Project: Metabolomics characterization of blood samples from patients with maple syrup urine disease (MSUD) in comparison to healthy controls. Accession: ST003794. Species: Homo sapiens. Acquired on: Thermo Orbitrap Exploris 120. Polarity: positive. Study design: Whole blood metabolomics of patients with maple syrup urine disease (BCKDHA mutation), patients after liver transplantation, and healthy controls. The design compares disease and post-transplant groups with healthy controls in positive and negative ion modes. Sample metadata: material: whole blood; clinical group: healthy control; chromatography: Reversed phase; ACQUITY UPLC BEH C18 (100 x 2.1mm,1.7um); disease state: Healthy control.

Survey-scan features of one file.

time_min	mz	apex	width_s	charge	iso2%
2.85	123.079	2.6e5	2	-	-
2.86	388.288	5.7e5	7	1	5
2.87	83.061	6.9e5	1	-	-
2.87	87.092	6.0e5	1	-	-
2.87	99.056	5.3e5	2	-	-
2.87	97.076	4.5e5	2	-	-
2.87	111.092	4.3e5	1	-	-
2.87	128.118	4.0e5	1	-	-
2.87	113.108	2.6e5	1	-	-
2.88	123.092	1.7e5	88	-	-
2.90	84.286	3.7e5	3	-	-
2.92	678.471	2.0e5	19	-	-
2.93	84.286	3.6e5	2	-	-
2.99	84.286	3.6e5	4	-	-
3.00	69.045	7.6e5	51	-	-
3.02	101.071	1.3e6	22	-	-
3.05	84.286	3.7e5	2	-	-
3.05	797.529	1.5e5	6	1	-
3.05	805.557	1.3e5	7	-	-
3.07	116.107	3.1e5	9	-	-
3.11	84.286	4.3e5	16	-	-
3.11	788.544	3.8e5	24	-	-
3.11	830.553	3.2e5	35	1	-
3.11	809.591	2.9e5	6	-	-
3.11	810.526	2.5e5	7	1	-
3.11	804.553	2.5e5	7	-	-
3.11	768.591	2.4e5	32	1	-
3.11	730.539	1.5e5	27	1	-
3.12	116.144	5.5e5	86	-	-
3.12	399.326	1.5e5	5	1	-
3.12	110.020	2.4e5	11	-	-
3.13	184.986	4.7e5	18	1	-
3.15	367.336	1.3e6	6	1	5
3.15	385.347	8.2e5	8	1	5
3.15	182.985	2.1e5	13	-	-
3.15	463.378	1.4e5	7	1	-
3.15	236.168	1.4e5	15	-	-
3.17	103.131	5.2e5	2	-	-
3.18	402.345	1.4e6	6	1	-
3.18	789.547	1.7e5	25	-	-
3.19	808.571	1.5e5	6	1	-
3.20	619.491	2.0e5	8	1	-
3.20	816.575	1.4e5	22	1	-
3.21	792.567	1.3e5	19	-	-
3.22	101.071	1.2e6	2	-	-
3.24	732.518	1.5e5	7	1	-
3.28	425.339	2.0e5	4	1	-
3.29	758.534	1.3e5	8	-	-
3.29	403.357	4.2e5	5	-	-
3.31	101.071	1.5e6	5	-	-
3.34	83.061	3.2e5	1	-	-
3.34	99.056	2.9e5	1	-	-
3.34	123.079	2.8e5	1	-	-
3.34	97.076	2.2e5	2	-	-
3.37	814.561	1.3e5	20	1	-
3.37	102.126	1.6e5	4	-	-
3.40	252.217	2.2e5	16	1	-
3.42	816.623	1.9e5	15	-	-
3.42	86.097	1.1e6	6	-	-
3.42	90.977	6.9e5	2	-	-
3.43	226.951	7.9e5	2	-	-
3.44	172.189	2.8e5	11	-	-
3.46	121.966	2.1e5	7	-	-
3.46	226.951	1.6e6	2	-	-
3.46	86.097	1.2e6	8	-	-
3.46	201.233	2.3e5	9	-	-
3.47	104.107	3.6e5	97	-	-
3.48	190.957	1.6e5	8	-	-
3.49	118.123	5.4e5	14	-	-
3.50	229.141	9.2e5	12	1	-
3.50	188.958	1.7e5	9	-	-
3.51	143.154	4.9e5	8	-	-
3.51	128.144	1.3e5	11	-	-
3.52	88.112	1.3e6	5	-	-
3.52	167.154	1.3e6	8	1	-
3.52	173.201	9.5e5	11	-	-
3.52	116.107	4.5e5	23	-	-
3.52	273.167	4.3e5	13	-	-
3.52	144.138	1.3e5	7	-	-
3.54	141.139	3.0e5	7	-	-
3.55	88.076	2.9e5	14	-	-
3.55	210.196	1.7e5	7	1	-
3.55	113.108	1.5e5	7	-	-
3.56	158.964	1.1e6	9	-	-
3.56	207.124	1.7e5	95	-	-
3.56	265.177	4.4e5	4	-	-
3.56	139.123	2.0e5	11	-	-
3.56	122.097	1.3e5	6	-	-
3.57	215.125	3.0e5	12	-	-
3.58	326.877	2.8e5	9	-	-
3.58	272.151	2.2e5	2	1	-
3.58	108.081	2.0e5	3	-	-
3.59	425.215	5.5e5	10	-	-
3.59	242.925	4.6e5	6	-	-
3.60	362.926	7.0e5	7	-	-
3.60	430.914	5.2e5	7	1	-
3.60	294.939	4.7e5	8	-	-
3.60	114.092	3.1e5	2	-	-
3.60	158.096	2.7e5	2	-	-
3.60	173.078	2.4e5	4	-	-
3.60	194.118	1.8e5	3	-	-
3.60	217.105	7.8e5	5	-	-
3.60	69.045	7.6e5	6	-	-
3.60	165.114	5.6e5	6	-	-
3.60	498.901	2.8e5	4	-	-
3.60	794.569	2.5e5	6	2	-
3.60	796.526	2.1e5	4	-	-
3.60	240.181	2.0e5	15	-	-
3.60	782.061	1.7e5	13	1	-
3.60	849.543	1.6e5	12	-	-
3.60	84.510	1.5e5	3	-	-
3.60	566.889	1.3e5	5	-	-
3.60	804.553	6.6e5	5	1	-
3.60	230.140	3.4e5	1	-	-
3.60	195.123	2.8e5	4	-	-
3.60	125.071	2.3e5	2	-	-
3.60	94.065	2.0e5	1	-	-
3.60	794.531	1.6e5	1	1	-
3.61	166.098	4.3e5	4	-	-
3.62	742.540	1.5e6	1	1	-
3.62	788.507	1.5e6	1	1	-
3.62	814.523	1.5e6	1	1	-
3.62	718.539	1.5e6	1	1	-
3.62	816.575	1.4e6	1	1	-
3.62	744.555	1.4e6	1	1	-
3.62	772.512	1.4e6	1	1	-
3.62	752.559	1.4e6	1	1	-
3.62	774.528	1.3e6	1	1	-
3.62	790.524	1.3e6	1	1	-
3.62	748.512	1.3e6	1	1	-
3.62	848.565	1.2e6	1	1	-
3.62	84.286	1.2e6	1	-	-
3.62	850.581	1.2e6	1	1	-
3.62	856.568	1.2e6	1	-	-
3.62	716.523	1.2e6	1	1	-
3.62	814.559	1.2e6	2	1	-
3.62	798.528	1.2e6	1	1	-
3.62	768.555	1.2e6	1	1	18
3.62	792.539	1.2e6	1	1	-
3.62	806.519	1.2e6	1	1	-
3.62	118.086	1.2e6	2	-	-
3.62	834.549	1.2e6	1	1	29
3.62	806.553	1.1e6	1	-	-
3.62	764.524	1.1e6	1	1	73
3.62	756.554	1.1e6	2	1	-
3.62	800.544	1.1e6	1	1	-
3.62	724.528	1.0e6	1	1	-
3.62	854.552	9.7e5	1	1	-
3.62	818.555	9.7e5	1	-	-
3.62	766.539	9.0e5	1	1	-
3.62	776.581	8.6e5	1	1	35
3.62	850.545	8.6e5	1	1	52
3.62	864.560	8.5e5	1	1	-
3.62	811.669	8.3e5	1	1	-
3.62	750.545	7.9e5	1	1	-
3.62	89.842	7.8e5	1	-	-
3.62	798.564	7.5e5	2	1	-
3.62	78.175	7.4e5	1	-	-
3.62	592.398	7.2e5	1	-	-
3.62	697.526	7.1e5	2	1	-
3.62	796.510	7.1e5	1	-	-
3.62	858.585	7.1e5	1	1	-
3.62	812.507	7.0e5	1	-	-
3.62	872.564	6.9e5	1	1	-
3.62	488.311	6.7e5	1	-	-
3.62	504.343	6.5e5	1	-	-
3.62	580.361	6.4e5	1	-	-
3.62	732.555	6.4e5	1	1	-
3.62	756.519	6.4e5	1	1	-
3.62	738.506	6.3e5	1	1	-
3.62	824.565	6.0e5	1	1	40
3.62	614.341	6.0e5	1	-	-
3.62	772.585	5.9e5	2	1	-
3.62	838.558	5.9e5	2	1	-
3.62	678.471	5.7e5	1	1	-
3.62	770.496	5.7e5	1	-	-
3.62	84.398	5.6e5	1	-	-
3.62	856.532	5.4e5	1	-	-
3.62	84.510	5.4e5	1	-	-
3.62	854.516	5.1e5	1	-	-
3.62	768.590	5.1e5	2	1	-
3.62	800.581	5.0e5	2	1	-
3.62	874.581	4.9e5	1	1	-
3.62	840.539	4.8e5	1	-	-
3.62	842.555	4.8e5	1	-	-
3.62	87.841	4.8e5	1	-	-
3.62	785.653	4.7e5	1	-	-
3.62	730.539	4.6e5	2	-	-
3.62	550.387	4.6e5	1	-	-
3.62	564.366	4.3e5	1	-	-
3.62	508.340	4.2e5	2	-	-
3.62	552.366	4.2e5	1	-	-
3.62	622.445	4.0e5	2	-	-
3.62	844.571	3.8e5	1	-	-
3.62	802.597	3.8e5	1	1	-
3.62	673.528	3.6e5	1	-	-
3.62	742.574	3.6e5	1	-	-
3.62	794.606	3.6e5	2	1	-
3.62	754.502	3.5e5	1	-	-
3.62	81.053	3.4e5	1	-	-
3.62	536.371	3.4e5	1	-	-
3.62	136.062	3.2e5	1	-	-
3.62	794.495	3.2e5	1	-	-
3.62	664.456	3.0e5	1	-	-
3.62	804.576	3.0e5	1	-	-
3.62	78.287	3.0e5	1	-	-
3.62	762.505	2.9e5	1	-	-
3.62	647.513	2.9e5	1	-	-
3.62	77.952	2.8e5	1	-	-
3.62	594.414	2.7e5	1	-	-
3.62	717.591	2.6e5	1	-	-
3.62	87.401	2.6e5	1	-	-
3.62	92.284	2.5e5	1	-	-
3.62	861.568	2.4e5	1	-	-
3.62	809.653	2.4e5	1	-	-
3.62	184.073	2.4e5	1	-	-
3.62	757.622	2.4e5	1	-	-
3.62	84.621	2.2e5	1	-	-
3.62	140.068	2.1e5	2	-	-
3.62	766.573	2.0e5	1	-	-
3.62	711.542	1.8e5	2	-	-
3.62	829.680	1.8e5	1	-	-
3.62	706.539	1.6e5	1	-	-
3.62	342.278	1.5e5	2	-	-
3.62	832.534	1.5e6	1	1	-
3.62	806.570	1.2e6	4	1	-
3.62	774.564	1.2e6	1	1	-
3.62	464.314	1.1e6	2	1	-
3.62	734.570	1.0e6	2	1	-
3.62	478.293	9.3e5	1	-	-
3.62	828.536	9.1e5	1	1	-
3.62	650.440	9.1e5	1	1	-
3.62	772.549	9.0e5	2	1	-
3.62	846.549	8.5e5	1	1	-
3.62	723.542	7.7e5	1	1	57
3.62	848.530	7.5e5	1	-	-
3.62	870.548	7.4e5	1	1	-
3.62	468.345	6.8e5	1	-	-
3.62	608.393	6.1e5	1	-	-
3.62	886.542	5.8e5	1	1	-
3.62	468.309	5.6e5	1	-	-
3.62	498.257	5.6e5	1	-	-
3.62	796.547	5.1e5	2	1	-
3.62	810.527	4.7e5	2	-	-
3.62	822.512	4.6e5	1	-	-
3.62	622.409	4.1e5	1	-	-
3.62	636.424	4.0e5	1	-	-
3.62	836.506	3.9e5	1	-	-
3.62	532.339	3.8e5	2	-	-
3.62	586.310	3.6e5	1	-	-
3.62	860.529	3.5e5	1	-	-
3.62	840.574	3.4e5	1	-	-
3.62	552.306	3.2e5	1	-	-
3.62	594.377	3.2e5	1	-	-
3.62	530.358	3.2e5	1	-	-
3.62	462.296	3.1e5	1	-	-
3.62	868.532	3.0e5	1	-	-
3.62	452.277	2.9e5	1	-	-
3.62	746.572	2.8e5	2	-	-
3.62	844.531	2.8e5	2	-	-
3.62	890.576	2.6e5	1	-	-
3.62	452.314	2.6e5	1	-	-
3.62	746.607	2.5e5	1	-	-
3.62	846.514	2.3e5	1	-	-
3.62	596.357	2.3e5	1	-	-
3.62	672.422	2.2e5	1	-	-
3.62	822.549	2.0e5	2	-	-
3.62	876.561	2.0e5	1	-	-
3.62	86.953	2.0e5	2	-	-
3.62	666.435	2.0e5	1	-	-
3.62	87.177	2.0e5	1	-	-
3.62	700.453	1.8e5	1	-	-
3.62	751.573	1.7e5	2	-	-
3.62	754.538	1.7e5	1	-	-
3.62	86.729	1.6e5	2	-	-
3.62	214.228	1.4e5	7	-	-
3.63	544.338	1.5e6	1	1	-
3.63	520.340	1.3e6	1	1	-
3.63	380.256	1.1e6	2	-	-
3.63	382.272	9.1e5	2	-	-
3.63	548.318	7.5e5	2	2	-
3.63	343.286	7.2e5	3	2	-
3.63	624.351	5.7e5	1	-	-
3.63	84.081	5.2e5	2	-	-
3.63	534.296	4.9e5	1	-	-
3.63	548.297	4.9e5	1	-	-
3.63	562.330	4.8e5	3	2	-
3.63	542.322	4.6e5	1	-	-
3.63	652.383	3.9e5	1	-	-
3.63	100.112	1.2e6	1	-	-
3.63	200.972	3.8e5	4	-	-
3.63	224.989	2.3e5	1	-	-
3.63	354.932	1.9e5	1	-	-
3.64	94.546	1.5e6	1	-	-
3.64	296.146	6.0e5	1	-	-
3.64	308.091	6.0e5	4	-	-
3.64	310.162	3.5e5	2	-	-
3.64	145.954	3.4e5	2	-	-
3.64	406.748	2.9e5	1	-	-
3.64	276.123	2.8e5	2	-	-
3.64	128.019	2.5e5	1	-	-
3.64	275.123	2.0e5	2	-	-
3.64	331.675	2.0e5	2	-	-
3.65	112.518	1.6e6	2	-	-
3.65	140.996	1.4e6	2	-	-
3.65	114.017	1.2e6	2	-	-
3.65	143.959	9.7e5	2	-	-
3.65	130.533	8.4e5	2	-	-
3.65	205.017	8.1e5	2	-	-
3.65	159.969	7.8e5	2	-	-
3.65	123.040	7.5e5	2	-	-
3.65	226.012	7.3e5	2	-	-
3.65	94.547	7.3e5	1	-	-
3.65	188.979	6.9e5	2	-	-
3.65	119.528	6.1e5	2	-	-
3.65	83.536	6.0e5	2	-	-
3.65	114.559	5.8e5	2	-	-
3.65	112.517	5.6e5	2	-	-
3.65	83.038	5.6e5	2	-	-
3.65	133.530	5.2e5	2	-	-
3.65	110.521	5.1e5	3	-	-
3.65	142.991	5.0e5	2	-	-
3.65	857.771	4.9e5	1	-	-
3.65	118.528	4.8e5	3	-	-
3.65	297.146	4.8e5	2	-	-
3.65	161.970	4.8e5	2	-	-
3.65	90.008	4.6e5	1	-	-
3.65	180.990	4.4e5	2	-	-
3.65	423.762	4.3e5	2	-	-
3.65	330.916	4.0e5	1	-	-
3.65	181.014	3.9e5	2	-	-
3.65	163.991	3.9e5	2	-	-
3.65	101.012	3.7e5	2	-	-
3.65	110.519	3.6e5	3	-	-
3.65	317.660	3.5e5	1	-	-
3.65	267.137	3.4e5	2	-	-
3.65	288.160	3.3e5	2	-	-
3.65	259.631	3.1e5	2	-	-
3.65	228.008	3.1e5	2	-	-
3.65	311.162	3.0e5	1	-	-
3.65	211.011	2.8e5	2	-	-
3.65	303.147	2.7e5	2	-	-
3.65	282.634	2.7e5	1	-	-
3.65	101.011	2.7e5	2	-	-
3.65	184.485	2.6e5	2	-	-
3.65	78.999	2.6e5	2	-	-
3.65	296.636	2.5e5	1	-	-
3.65	291.890	2.4e5	1	-	-
3.65	306.152	2.4e5	2	-	-
3.65	332.916	2.2e5	2	-	-
3.65	267.618	2.2e5	1	-	-
3.65	163.965	2.2e5	1	-	-
3.65	160.984	2.1e5	2	-	-
3.65	334.912	1.8e5	1	-	-
3.65	143.997	1.6e6	2	-	-
3.65	184.002	1.4e6	2	-	-
3.65	91.028	1.2e6	2	-	-
3.65	132.035	1.1e6	2	-	-
3.65	158.986	9.6e5	3	-	-
3.65	101.509	9.5e5	2	-	-
3.65	97.515	7.4e5	3	-	-
3.65	857.170	6.8e5	3	2	-
3.65	167.986	6.7e5	2	-	-
3.65	99.014	6.7e5	3	-	-
3.65	120.026	6.2e5	2	-	-
3.65	102.533	6.0e5	2	-	-
3.65	398.762	5.7e5	2	2	-
3.65	185.997	5.5e5	2	-	-
3.65	271.917	4.6e5	2	-	-
3.65	267.647	4.6e5	2	2	-
3.65	133.033	4.5e5	1	-	-
3.65	140.962	4.4e5	2	-	-
3.65	113.519	4.2e5	2	-	-
3.65	91.009	4.0e5	2	-	-
3.65	82.022	3.9e5	2	-	-
3.65	273.917	3.6e5	2	-	-
3.65	92.504	3.6e5	1	-	-
3.65	88.509	3.5e5	3	-	-
3.65	143.981	3.4e5	2	-	-
3.65	281.663	3.3e5	2	-	-
3.65	178.991	3.2e5	6	-	-
3.65	83.039	3.2e5	1	-	-
3.65	282.910	3.1e5	4	-	-
3.65	92.522	3.1e5	2	-	-
3.65	314.943	3.1e5	1	-	-
3.65	152.995	3.0e5	2	-	-
3.65	77.999	2.9e5	3	-	-
3.65	121.023	2.8e5	3	-	-
3.65	284.911	2.7e5	4	-	-
3.65	302.176	2.7e5	2	-	-
3.65	133.975	2.5e5	2	-	-
3.65	400.764	2.5e5	2	-	-
3.65	187.981	2.5e5	1	-	-
3.65	208.039	2.4e5	2	-	-
3.65	69.994	2.2e5	3	-	-
3.65	120.526	2.2e5	2	-	-
3.65	172.977	2.1e5	4	-	-
3.65	312.943	1.8e5	1	-	-
3.65	138.995	1.8e5	2	-	-
3.65	431.748	1.6e5	1	-	-
